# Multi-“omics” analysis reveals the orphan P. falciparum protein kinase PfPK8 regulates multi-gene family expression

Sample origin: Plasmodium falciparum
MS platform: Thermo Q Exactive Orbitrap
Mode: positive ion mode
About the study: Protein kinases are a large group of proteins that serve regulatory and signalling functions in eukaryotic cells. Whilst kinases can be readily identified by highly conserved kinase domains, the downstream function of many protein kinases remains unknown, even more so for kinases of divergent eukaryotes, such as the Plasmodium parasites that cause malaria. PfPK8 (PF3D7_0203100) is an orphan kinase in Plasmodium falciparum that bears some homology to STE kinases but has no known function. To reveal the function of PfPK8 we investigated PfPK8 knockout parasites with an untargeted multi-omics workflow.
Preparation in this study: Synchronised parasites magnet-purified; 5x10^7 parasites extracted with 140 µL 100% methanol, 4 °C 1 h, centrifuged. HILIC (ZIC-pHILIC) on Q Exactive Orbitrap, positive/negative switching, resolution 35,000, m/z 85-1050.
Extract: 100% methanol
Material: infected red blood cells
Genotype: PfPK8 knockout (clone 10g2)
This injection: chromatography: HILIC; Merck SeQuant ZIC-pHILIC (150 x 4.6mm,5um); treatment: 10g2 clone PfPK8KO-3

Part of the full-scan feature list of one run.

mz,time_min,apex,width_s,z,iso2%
538.143,4.73,6.2e5,4,-,-
656.507,4.73,5.9e5,7,-,-
628.671,4.73,2.7e5,7,-,-
685.541,4.76,1.2e6,5,-,-
623.196,4.76,9.8e5,6,-,-
1054.299,4.76,7.8e5,11,-,-
454.294,4.76,7.8e5,6,-,-
685.132,4.78,1.4e6,6,-,-
651.634,4.78,1.3e6,6,-,-
508.376,4.78,9.7e5,12,-,-
672.330,4.78,8.9e5,10,-,-
641.739,4.78,8.2e5,7,-,-
620.301,4.78,5.4e5,6,-,-
628.490,4.78,2.9e5,7,-,-
356.254,4.79,1.4e6,5,-,-
761.441,4.79,1.3e6,7,-,-
760.772,4.79,1.1e6,9,-,-
157.086,4.79,9.7e5,5,-,-
452.313,4.79,6.9e5,6,-,-
331.254,4.79,6.4e5,7,-,-
87.846,4.79,4.7e5,61,-,-
239.139,4.79,4.2e5,7,-,-
412.797,4.81,1.5e6,6,-,-
520.241,4.81,1.4e6,4,-,-
456.245,4.81,1.3e6,6,-,-
244.154,4.81,1.2e6,5,-,-
470.261,4.81,1.1e6,6,-,-
469.340,4.81,1.1e6,6,-,-
361.139,4.81,1.0e6,5,-,-
410.239,4.81,9.2e5,4,-,-
348.257,4.81,9.0e5,7,-,-
597.434,4.81,6.7e5,4,-,-
204.123,4.81,4.9e5,6,-,-
143.070,4.81,4.5e5,5,-,-
983.270,4.81,4.1e5,9,-,-
812.677,4.81,4.0e5,14,-,-
752.559,4.81,3.7e5,6,-,-
215.175,4.82,1.1e6,7,-,-
231.170,4.82,1.1e6,13,-,-
230.139,4.82,1.0e6,4,-,-
274.176,4.82,8.8e5,4,-,-
412.304,4.82,8.5e5,5,-,-
359.217,4.82,5.0e5,4,-,-
232.154,4.82,4.9e5,10,-,-
161.081,4.82,4.9e5,5,-,-
169.086,4.82,4.2e5,14,-,-
298.274,4.82,4.0e5,10,-,-
185.081,4.82,3.9e5,6,-,-
87.063,4.82,3.8e5,60,-,-
111.044,4.82,3.6e5,8,-,-
87.511,4.84,1.4e6,20,-,-
798.599,4.84,1.1e6,17,-,-
764.533,4.84,4.3e5,13,-,-
339.345,4.84,3.4e5,6,-,-
462.349,4.85,1.4e6,10,-,-
754.538,4.85,1.1e6,36,-,-
816.704,4.85,1.0e6,7,-,-
777.615,4.85,9.7e5,21,-,-
909.247,4.85,9.2e5,20,-,-
171.065,4.85,8.7e5,5,-,-
733.616,4.85,4.9e5,47,-,-
86.066,4.87,1.1e6,7,-,-
86.952,4.87,9.9e5,10,-,-
661.559,4.87,8.8e5,8,-,-
419.213,4.87,4.5e5,7,-,-
223.064,4.88,8.2e5,10,-,-
171.149,4.88,4.0e5,9,-,-
577.519,4.90,9.3e5,32,-,-
260.168,4.90,7.8e5,13,-,-
372.269,4.90,7.1e5,12,-,-
767.543,4.92,1.4e6,19,-,-
750.591,4.92,9.2e5,11,-,-
190.395,4.92,4.6e5,127,-,-
87.511,4.93,1.5e6,11,-,-
283.282,4.93,1.2e6,24,-,-
203.139,4.93,9.7e5,9,-,-
300.290,4.93,4.3e5,10,-,-
585.527,4.93,4.2e5,12,-,-
649.910,4.93,3.9e5,6,-,-
193.600,4.93,3.6e5,97,-,-
197.152,4.93,3.6e5,64,-,-
983.269,4.95,7.7e5,7,-,-
759.644,4.95,4.6e5,9,-,-
792.560,4.96,1.3e6,14,-,-
228.179,4.96,8.5e5,11,-,-
803.633,4.96,8.0e5,6,-,-
633.528,4.96,4.0e5,15,-,-
636.406,4.96,3.1e5,9,-,-
686.200,4.98,8.2e5,12,-,-
1205.327,4.98,8.0e5,8,-,-
833.239,4.98,8.0e5,9,-,-
124.087,4.98,7.5e5,17,-,-
171.112,4.99,8.8e5,12,-,-
87.287,4.99,7.9e5,11,-,-
1131.305,4.99,7.8e5,22,-,-
729.526,4.99,6.5e5,48,-,-
796.583,5.01,1.3e6,27,-,-
626.571,5.01,1.2e6,52,-,-
314.277,5.01,9.5e5,15,-,-
654.112,5.01,9.0e5,5,-,-
632.526,5.01,8.3e5,32,-,-
658.539,5.03,7.5e5,32,-,-
537.165,5.03,6.7e5,10,-,-
333.291,5.03,2.7e5,6,-,-
614.565,5.04,1.4e6,81,-,-
627.576,5.04,7.9e5,10,-,-
612.181,5.04,7.7e5,7,-,-
286.176,5.04,3.3e5,6,-,-
171.149,5.04,2.6e5,14,-,-
89.954,5.04,2.5e5,8,-,-
734.638,5.06,4.4e5,7,-,-
612.168,5.06,3.5e5,10,-,-
229.154,5.07,8.3e5,10,-,-
268.191,5.07,6.8e5,4,-,-
690.506,5.09,1.3e6,31,-,-
247.166,5.09,1.3e6,22,-,-
833.588,5.09,3.0e5,7,-,-
357.283,5.09,2.6e5,6,-,-
662.570,5.10,1.2e6,28,-,-
760.221,5.10,7.7e5,13,-,-
587.544,5.10,3.7e5,8,-,-
735.641,5.10,3.5e5,16,-,-
280.263,5.10,3.3e5,16,-,-
397.271,5.10,2.7e5,16,-,-
692.520,5.12,8.9e5,5,-,-
86.178,5.12,5.0e5,32,-,-
656.415,5.12,3.7e5,7,-,-
90.066,5.12,3.4e5,55,-,-
608.524,5.13,1.4e6,34,-,-
795.574,5.13,1.2e6,21,-,-
800.614,5.13,1.0e6,8,-,-
86.952,5.13,8.9e5,8,-,-
269.160,5.13,7.4e5,8,-,-
663.020,5.13,4.6e5,7,-,-
223.063,5.13,3.3e5,8,-,-
85.842,5.13,2.7e5,18,-,-
87.511,5.15,1.4e6,11,-,-
598.540,5.15,7.3e5,15,-,-
87.847,5.15,6.9e5,10,-,-
378.348,5.15,6.7e5,8,-,-
815.631,5.15,4.5e5,11,-,-
803.634,5.15,3.9e5,11,-,-
1128.317,5.15,3.8e5,8,-,-
333.290,5.15,2.9e5,8,-,-
752.558,5.16,1.0e6,12,-,-
89.842,5.16,6.8e5,10,-,-
688.587,5.18,7.1e5,10,-,-
87.287,5.18,5.5e5,5,-,-
759.644,5.18,4.1e5,18,-,-
339.345,5.18,3.7e5,8,-,-
909.251,5.18,3.6e5,14,-,-
832.584,5.20,7.3e5,13,-,-
760.810,5.21,7.9e5,15,-,-
330.337,5.21,3.5e5,8,-,-
339.290,5.23,1.3e6,18,-,-
603.534,5.23,6.7e5,19,-,-
429.374,5.23,6.5e5,14,-,-
245.149,5.24,9.3e5,7,-,-
983.270,5.24,8.2e5,8,-,-
86.952,5.24,8.1e5,17,-,-
212.121,5.24,6.8e5,6,-,-
609.528,5.24,6.1e5,22,-,-
151.096,5.24,5.8e5,12,-,-
1205.320,5.24,3.7e5,8,-,-
812.676,5.24,3.1e5,8,-,-
838.627,5.26,1.4e6,44,-,-
348.773,5.26,9.3e5,17,-,-
87.511,5.28,1.3e6,11,-,-
584.524,5.28,1.3e6,24,-,-
86.066,5.28,9.1e5,19,-,-
792.632,5.28,6.6e5,10,-,-
285.298,5.28,3.3e5,7,-,-
761.736,5.29,1.1e6,22,-,-
122.096,5.31,3.4e5,9,-,-
369.240,5.31,2.4e5,6,-,-
1203.331,5.32,7.4e5,5,-,-
166.050,5.32,6.1e5,29,-,-
214.090,5.32,3.4e5,33,-,-
586.540,5.34,1.1e6,29,-,-
900.801,5.34,6.0e5,8,-,-
171.149,5.34,5.4e5,7,-,-
378.348,5.34,3.4e5,7,-,-
982.271,5.35,1.1e6,14,-,-
1204.326,5.35,9.0e5,10,-,-
87.287,5.35,7.2e5,10,-,-
624.556,5.35,7.1e5,7,-,-
764.532,5.35,6.6e5,20,-,-
835.233,5.35,3.2e5,15,-,-
349.265,5.37,1.1e6,17,2,-
177.127,5.37,3.2e5,8,-,-
686.196,5.40,7.0e5,17,-,-
300.290,5.40,5.7e5,19,-,-
810.523,5.41,3.3e5,7,-,-
90.066,5.41,2.9e5,51,-,-
797.586,5.43,8.6e5,11,-,-
816.641,5.43,7.9e5,6,-,-
631.999,5.43,6.9e5,6,-,-
788.693,5.43,4.8e5,13,-,-
833.239,5.43,3.2e5,10,-,-
87.176,5.45,1.4e6,36,-,-
